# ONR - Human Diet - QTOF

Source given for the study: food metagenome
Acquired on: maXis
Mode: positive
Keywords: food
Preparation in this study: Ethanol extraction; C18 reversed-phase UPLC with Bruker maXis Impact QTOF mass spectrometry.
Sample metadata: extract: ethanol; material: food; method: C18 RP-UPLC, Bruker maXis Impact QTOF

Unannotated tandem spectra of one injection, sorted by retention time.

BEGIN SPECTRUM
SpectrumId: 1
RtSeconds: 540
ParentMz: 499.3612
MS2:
499.3615 100%
90.9775 2%
184.8863 2%
END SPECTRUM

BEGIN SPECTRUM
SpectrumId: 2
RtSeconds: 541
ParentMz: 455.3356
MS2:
455.3356 100%
184.8902 7%
452.3122 4%
132.9880 4%
END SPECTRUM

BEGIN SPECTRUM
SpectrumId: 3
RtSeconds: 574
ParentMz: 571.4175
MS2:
571.4155 100%
568.5702 18%
311.2975 14%
284.2990 11%
569.5793 10%
285.2933 6%
569.5252 4%
283.2621 4%
177.1655 4%
312.3305 4%
END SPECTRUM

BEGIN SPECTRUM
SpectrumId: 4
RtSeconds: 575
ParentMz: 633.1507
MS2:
633.1484 100%
357.0662 5%
223.0635 4%
355.0701 4%
356.0706 3%
225.0583 2%
301.0593 2%
358.0699 2%
287.0056 2%
282.0529 2%
224.0616 2%
285.0134 1%
373.0950 1%
267.0033 1%
283.0473 1%
372.1028 1%
226.0461 1%
299.0643 1%
END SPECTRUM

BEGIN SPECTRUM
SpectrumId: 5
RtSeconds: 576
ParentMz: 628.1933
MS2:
355.0708 100%
223.0631 59%
356.0711 41%
266.9996 30%
285.0088 29%
299.0629 28%
359.0323 26%
357.0673 21%
281.0493 19%
371.1024 18%
625.0309 15%
225.0457 14%
372.0992 11%
341.0180 11%
224.0652 10%
282.0529 8%
429.0901 7%
360.0346 7%
END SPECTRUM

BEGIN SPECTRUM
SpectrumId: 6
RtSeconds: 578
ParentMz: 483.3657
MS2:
483.3665 100%
184.8891 13%
256.2626 10%
228.2333 10%
481.2687 8%
283.2597 6%
229.2378 5%
475.9154 5%
END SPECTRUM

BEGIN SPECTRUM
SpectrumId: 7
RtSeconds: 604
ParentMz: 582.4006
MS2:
582.4045 100%
558.0176 8%
END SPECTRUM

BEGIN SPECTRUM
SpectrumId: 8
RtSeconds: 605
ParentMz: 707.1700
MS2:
707.1696 100%
184.0714 6%
357.0686 5%
355.0709 4%
361.0290 3%
356.0679 3%
224.0664 3%
283.0431 2%
223.0649 2%
341.0191 2%
431.0837 2%
359.0323 2%
203.0531 2%
184.8876 1%
287.0102 1%
301.0627 1%
447.1104 1%
299.0641 1%
END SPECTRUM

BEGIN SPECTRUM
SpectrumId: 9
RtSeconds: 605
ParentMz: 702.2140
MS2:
355.0710 100%
356.0740 39%
299.0634 38%
223.0647 32%
285.0116 31%
429.0884 30%
371.1022 29%
281.0528 28%
359.0289 20%
430.0894 20%
149.0440 19%
357.0699 18%
341.0191 17%
225.0439 16%
342.0170 15%
266.9987 14%
282.0534 12%
184.0737 12%
END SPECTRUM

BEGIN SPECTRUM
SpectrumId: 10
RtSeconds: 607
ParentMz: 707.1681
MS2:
707.1696 100%
355.0722 5%
184.0741 5%
357.0694 4%
356.0750 3%
301.0623 3%
223.0606 3%
284.8173 2%
224.0666 2%
358.0691 2%
281.0530 2%
267.9963 2%
343.0162 2%
287.0080 2%
371.1021 2%
184.8888 1%
266.9992 1%
373.0963 1%
END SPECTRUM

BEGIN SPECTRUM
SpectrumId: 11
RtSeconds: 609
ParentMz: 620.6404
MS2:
540.0065 100%
477.9888 39%
558.0168 34%
393.9707 20%
475.9939 19%
455.9878 18%
415.9730 14%
413.9759 13%
541.0079 11%
331.9542 10%
351.9604 9%
289.9443 7%
353.9554 6%
457.9832 5%
478.9901 4%
125.9912 4%
END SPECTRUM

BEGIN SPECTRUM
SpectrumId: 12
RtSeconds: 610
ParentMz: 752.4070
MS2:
709.3777 100%
184.0733 64%
710.3837 57%
711.3841 55%
712.3823 19%
185.0768 11%
284.8115 8%
749.5800 5%
713.3890 5%
184.8921 5%
441.2986 4%
END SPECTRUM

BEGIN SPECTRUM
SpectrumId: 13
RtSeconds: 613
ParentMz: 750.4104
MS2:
184.0733 100%
709.3792 99%
711.3779 52%
710.3831 44%
606.5545 17%
712.3845 17%
748.5883 8%
185.0757 8%
605.5494 6%
END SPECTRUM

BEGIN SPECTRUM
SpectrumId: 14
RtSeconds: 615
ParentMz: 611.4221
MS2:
611.4231 100%
80.9508 7%
184.8905 6%
255.2305 5%
283.2589 5%
END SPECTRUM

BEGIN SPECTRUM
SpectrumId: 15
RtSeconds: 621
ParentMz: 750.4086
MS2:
709.3805 100%
711.3806 52%
710.3849 46%
184.0736 32%
712.3830 22%
606.5577 5%
END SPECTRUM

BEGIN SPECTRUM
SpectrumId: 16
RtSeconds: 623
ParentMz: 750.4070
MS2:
709.3799 100%
711.3794 66%
710.3834 53%
184.0733 36%
712.3836 23%
606.5538 6%
END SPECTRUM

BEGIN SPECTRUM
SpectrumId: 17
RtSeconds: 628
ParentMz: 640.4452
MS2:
640.4415 100%
311.2957 7%
285.8148 6%
284.8130 5%
283.2650 4%
638.6110 3%
END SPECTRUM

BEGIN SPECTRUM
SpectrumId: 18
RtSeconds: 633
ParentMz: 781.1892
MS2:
781.1871 100%
184.0731 23%
357.0679 9%
355.0707 8%
356.0736 7%
299.0623 4%
301.0605 4%
223.0598 3%
359.0334 3%
282.0553 3%
341.0180 3%
373.0981 3%
224.0638 2%
429.0866 2%
430.0891 2%
358.0646 2%
285.0078 2%
286.0099 2%
END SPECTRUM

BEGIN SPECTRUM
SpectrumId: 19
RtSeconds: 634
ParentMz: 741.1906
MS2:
299.0619 100%
281.0501 74%
341.0180 47%
359.0287 45%
415.0347 44%
149.0449 40%
147.0662 40%
355.0703 37%
221.0864 29%
282.0523 27%
239.0965 25%
167.0553 24%
300.0651 23%
429.0903 22%
344.9769 19%
342.0201 18%
225.0431 18%
285.0095 17%
END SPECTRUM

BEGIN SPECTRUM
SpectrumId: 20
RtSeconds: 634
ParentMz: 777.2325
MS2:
355.0701 100%
356.0712 37%
184.0721 35%
359.0301 34%
223.0632 32%
281.0523 29%
299.0617 28%
371.1006 27%
429.0903 24%
341.0193 20%
357.0692 16%
285.0110 15%
300.0632 14%
267.0014 12%
282.0522 12%
430.0878 11%
372.1024 11%
297.0829 10%
END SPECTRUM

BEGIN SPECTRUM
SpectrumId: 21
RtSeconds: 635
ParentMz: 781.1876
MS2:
781.1879 100%
184.0737 23%
357.0688 9%
355.0717 7%
356.0690 6%
223.0645 5%
299.0687 3%
281.0497 3%
358.0710 3%
149.0435 3%
285.0129 3%
373.1044 3%
283.0500 3%
372.0987 2%
371.1003 2%
282.0559 2%
361.0244 2%
429.0852 2%
END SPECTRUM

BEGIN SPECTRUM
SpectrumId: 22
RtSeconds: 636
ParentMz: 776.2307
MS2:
184.0740 100%
355.0675 63%
223.0646 33%
356.0753 29%
371.1003 25%
285.0097 21%
281.0493 21%
357.0692 20%
267.0015 20%
299.0626 19%
429.0891 17%
359.0308 16%
430.0891 14%
185.0765 14%
372.1026 14%
341.0171 13%
300.0640 13%
149.0444 12%
END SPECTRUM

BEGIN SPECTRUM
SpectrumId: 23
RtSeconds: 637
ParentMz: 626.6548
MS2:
623.0319 100%
624.0327 65%
541.0109 14%
542.0159 10%
625.0358 9%
478.9953 6%
540.0074 5%
477.9919 5%
559.0183 5%
END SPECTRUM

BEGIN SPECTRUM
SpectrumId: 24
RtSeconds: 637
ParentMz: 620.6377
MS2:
540.0065 100%
477.9894 36%
558.0160 31%
393.9713 21%
455.9880 20%
475.9932 20%
415.9731 15%
413.9763 14%
331.9546 11%
541.0096 10%
351.9615 10%
289.9454 7%
457.9833 7%
269.9378 5%
395.9659 5%
478.9880 4%
290.9283 4%
END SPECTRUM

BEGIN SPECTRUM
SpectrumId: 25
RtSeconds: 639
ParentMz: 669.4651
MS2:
669.4659 100%
284.8130 17%
190.9000 12%
311.3037 9%
575.5001 7%
666.6284 5%
253.1009 5%
END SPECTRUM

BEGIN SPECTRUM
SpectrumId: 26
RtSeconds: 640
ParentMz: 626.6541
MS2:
623.0318 100%
624.0343 72%
541.0132 12%
625.0338 7%
477.9934 6%
478.9949 5%
542.0135 5%
559.0166 4%
END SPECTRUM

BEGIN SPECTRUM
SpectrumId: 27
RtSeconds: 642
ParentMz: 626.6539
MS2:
623.0309 100%
624.0328 73%
541.0120 17%
625.0367 10%
542.0123 7%
622.0303 6%
478.9916 6%
477.9898 5%
331.9557 5%
559.0198 4%
476.9961 4%
END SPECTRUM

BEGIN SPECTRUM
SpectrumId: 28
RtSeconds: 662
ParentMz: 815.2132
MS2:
355.0715 100%
356.0705 39%
281.0501 37%
299.0627 35%
221.0839 27%
285.0101 27%
239.0952 25%
341.0173 20%
357.0689 19%
415.0407 16%
359.0279 16%
300.0617 16%
149.0454 12%
282.0530 11%
429.0894 11%
267.0014 9%
225.0414 9%
207.0326 9%
END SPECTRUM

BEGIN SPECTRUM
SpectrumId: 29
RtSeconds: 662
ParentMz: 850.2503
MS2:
355.0704 100%
356.0718 36%
371.1031 31%
223.0644 28%
299.0627 25%
359.0291 25%
429.0893 23%
357.0687 20%
281.0528 16%
285.0099 15%
341.0176 13%
300.0593 10%
342.0181 10%
266.9982 10%
360.0323 9%
430.0899 9%
445.1189 8%
225.0449 7%
END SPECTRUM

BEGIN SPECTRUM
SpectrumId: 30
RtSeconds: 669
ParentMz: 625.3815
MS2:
622.0286 100%
623.0308 27%
540.0067 13%
477.9897 5%
558.0168 4%
END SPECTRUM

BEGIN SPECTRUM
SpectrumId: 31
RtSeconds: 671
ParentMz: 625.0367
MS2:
622.0292 100%
623.0320 18%
540.0067 12%
477.9897 4%
END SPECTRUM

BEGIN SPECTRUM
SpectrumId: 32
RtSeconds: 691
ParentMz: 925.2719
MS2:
355.0708 100%
371.1018 32%
429.0877 27%
356.0693 23%
359.0312 21%
357.0704 19%
281.0519 18%
341.0198 16%
299.0620 15%
372.1020 14%
445.1182 13%
223.0633 12%
446.1215 12%
430.0908 10%
300.0612 10%
267.0006 8%
373.1001 8%
285.0110 8%
END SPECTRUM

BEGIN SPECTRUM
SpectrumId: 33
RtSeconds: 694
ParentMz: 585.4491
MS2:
585.4490 100%
529.3849 5%
558.0211 4%
115.9647 3%
82.9472 3%
209.0835 3%
119.9547 3%
193.0813 2%
486.3701 2%
END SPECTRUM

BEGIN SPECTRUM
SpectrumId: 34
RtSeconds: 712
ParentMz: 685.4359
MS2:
685.4359 100%
END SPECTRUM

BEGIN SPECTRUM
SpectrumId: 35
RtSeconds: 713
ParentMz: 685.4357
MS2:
685.4357 100%
END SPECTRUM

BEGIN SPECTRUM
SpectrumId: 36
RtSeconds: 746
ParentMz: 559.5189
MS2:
559.5167 100%
132.9878 9%
253.1056 8%
195.0970 8%
134.9999 6%
231.0567 6%
438.9665 5%
END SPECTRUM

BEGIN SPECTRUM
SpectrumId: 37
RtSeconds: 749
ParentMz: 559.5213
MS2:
559.5165 100%
330.8456 6%
123.0424 6%
193.0850 6%
557.4967 5%
END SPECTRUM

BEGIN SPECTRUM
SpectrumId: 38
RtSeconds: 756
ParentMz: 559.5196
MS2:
559.5167 100%
90.9773 13%
158.9652 11%
557.4181 8%
209.0763 7%
217.1058 5%
END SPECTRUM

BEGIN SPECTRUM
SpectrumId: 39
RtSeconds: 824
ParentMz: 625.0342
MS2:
622.0294 100%
623.0325 19%
540.0064 11%
477.9900 4%
END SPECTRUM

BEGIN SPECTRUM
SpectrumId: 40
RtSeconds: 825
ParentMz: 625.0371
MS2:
622.0289 100%
623.0312 18%
540.0067 11%
477.9893 4%
END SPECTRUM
